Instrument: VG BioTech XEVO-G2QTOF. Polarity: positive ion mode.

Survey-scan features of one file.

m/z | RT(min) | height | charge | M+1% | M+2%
90.507 | 5.91 | 5.2e2 | - | - | -
158.006 | 5.91 | 4.0e2 | - | - | -
186.984 | 5.92 | 3.4e2 | - | - | -
159.967 | 5.92 | 3.8e2 | - | - | -
207.067 | 5.92 | 3.4e2 | - | - | -
171.995 | 5.93 | 6.6e2 | - | - | -
159.963 | 5.93 | 3.5e2 | - | - | -
139.988 | 5.93 | 5.1e2 | - | - | -
111.985 | 5.94 | 3.9e2 | - | - | -
158.004 | 5.94 | 5.4e2 | - | - | -
110.522 | 5.94 | 4.6e2 | - | - | -
169.982 | 5.94 | 4.4e2 | - | - | -
111.521 | 5.95 | 5.5e2 | - | - | -
154.991 | 5.97 | 5.0e2 | - | - | -
171.995 | 5.97 | 5.0e2 | - | - | -
171.993 | 5.97 | 6.6e2 | - | - | -
159.965 | 5.97 | 4.2e2 | - | - | -
279.095 | 5.98 | 4.3e2 | - | - | -
111.985 | 6.00 | 3.4e2 | - | - | -
90.507 | 6.00 | 5.5e2 | - | - | -
89.508 | 6.01 | 7.9e2 | - | - | -
645.295 | 6.01 | 5.2e2 | 1 | 38 | -
156.967 | 6.01 | 4.0e2 | - | - | -
98.512 | 6.01 | 3.7e2 | - | - | -
112.520 | 6.02 | 3.9e2 | - | - | -
171.150 | 6.03 | 3.4e2 | - | - | -
645.300 | 6.03 | 3.4e2 | - | - | -
111.522 | 6.03 | 5.9e2 | - | - | -
113.018 | 6.03 | 4.1e2 | - | - | -
207.066 | 6.04 | 4.4e2 | - | - | -
98.514 | 6.04 | 3.4e2 | - | - | -
110.524 | 6.05 | 4.4e2 | - | - | -
158.004 | 6.06 | 6.9e2 | - | - | -
156.968 | 6.07 | 4.3e2 | - | - | -
159.964 | 6.07 | 4.3e2 | - | - | -
111.986 | 6.09 | 3.7e2 | - | - | -
98.513 | 6.11 | 4.0e2 | - | - | -
199.989 | 6.11 | 6.7e2 | - | - | -
89.505 | 6.11 | 7.3e2 | - | - | -
158.003 | 6.11 | 5.7e2 | - | - | -
112.520 | 6.11 | 3.7e2 | - | - | -
110.522 | 6.12 | 4.4e2 | - | - | -
184.986 | 6.12 | 6.7e2 | - | - | -
90.508 | 6.13 | 7.1e2 | - | - | -
96.962 | 6.13 | 4.9e2 | - | - | -
169.978 | 6.14 | 7.4e2 | - | - | -
207.068 | 6.15 | 4.5e2 | - | - | -
98.513 | 6.15 | 4.3e2 | - | - | -
111.986 | 6.15 | 3.7e2 | - | - | -
171.151 | 6.16 | 3.4e2 | - | - | -
90.507 | 6.16 | 6.1e2 | - | - | -
156.968 | 6.17 | 3.6e2 | - | - | -
110.522 | 6.17 | 5.0e2 | - | - | -
156.965 | 6.17 | 3.4e2 | - | - | -
90.503 | 6.17 | 4.9e2 | - | - | -
89.503 | 6.18 | 5.5e2 | - | - | -
171.149 | 6.19 | 4.2e2 | - | - | -
96.963 | 6.19 | 4.1e2 | - | - | -
98.513 | 6.20 | 3.7e2 | - | - | -
113.963 | 6.20 | 4.0e2 | - | - | -
113.019 | 6.20 | 3.9e2 | - | - | -
156.965 | 6.21 | 4.2e2 | - | - | -
113.965 | 6.21 | 6.0e2 | - | - | -
96.960 | 6.22 | 4.0e2 | - | - | -
91.504 | 6.22 | 3.4e2 | - | - | -
184.989 | 6.23 | 5.9e2 | - | - | -
139.988 | 6.23 | 6.2e2 | - | - | -
199.989 | 6.24 | 4.9e2 | - | - | -
156.967 | 6.24 | 3.8e2 | - | - | -
154.990 | 6.26 | 5.9e2 | - | - | -
111.986 | 6.26 | 4.5e2 | - | - | -
171.148 | 6.26 | 3.7e2 | - | - | -
171.151 | 6.26 | 3.8e2 | - | - | -
113.016 | 6.27 | 3.6e2 | - | - | -
226.181 | 6.27 | 7.3e2 | - | - | -
186.985 | 6.27 | 4.3e2 | - | - | -
226.180 | 6.28 | 7.2e2 | - | - | -
141.957 | 6.29 | 7.9e2 | - | - | -
112.519 | 6.29 | 4.2e2 | - | - | -
182.986 | 6.29 | 8.4e2 | - | - | -
98.513 | 6.30 | 3.4e2 | - | - | -
137.989 | 6.30 | 5.3e2 | - | - | -
91.505 | 6.32 | 3.7e2 | - | - | -
171.992 | 6.32 | 5.7e2 | - | - | -
113.017 | 6.32 | 3.4e2 | - | - | -
156.967 | 6.32 | 4.6e2 | - | - | -
159.964 | 6.33 | 3.7e2 | - | - | -
89.508 | 6.33 | 8.1e2 | - | - | -
111.522 | 6.33 | 6.7e2 | - | - | -
90.506 | 6.34 | 7.5e2 | - | - | -
112.521 | 6.34 | 3.6e2 | - | - | -
186.985 | 6.34 | 3.7e2 | - | - | -
141.984 | 6.34 | 3.4e2 | - | - | -
199.988 | 6.34 | 4.6e2 | - | - | -
159.966 | 6.35 | 3.5e2 | - | - | -
169.976 | 6.36 | 5.8e2 | - | - | -
110.522 | 6.36 | 3.9e2 | - | - | -
139.989 | 6.37 | 5.2e2 | - | - | -
199.990 | 6.38 | 4.2e2 | - | - | -
98.512 | 6.38 | 4.0e2 | - | - | -
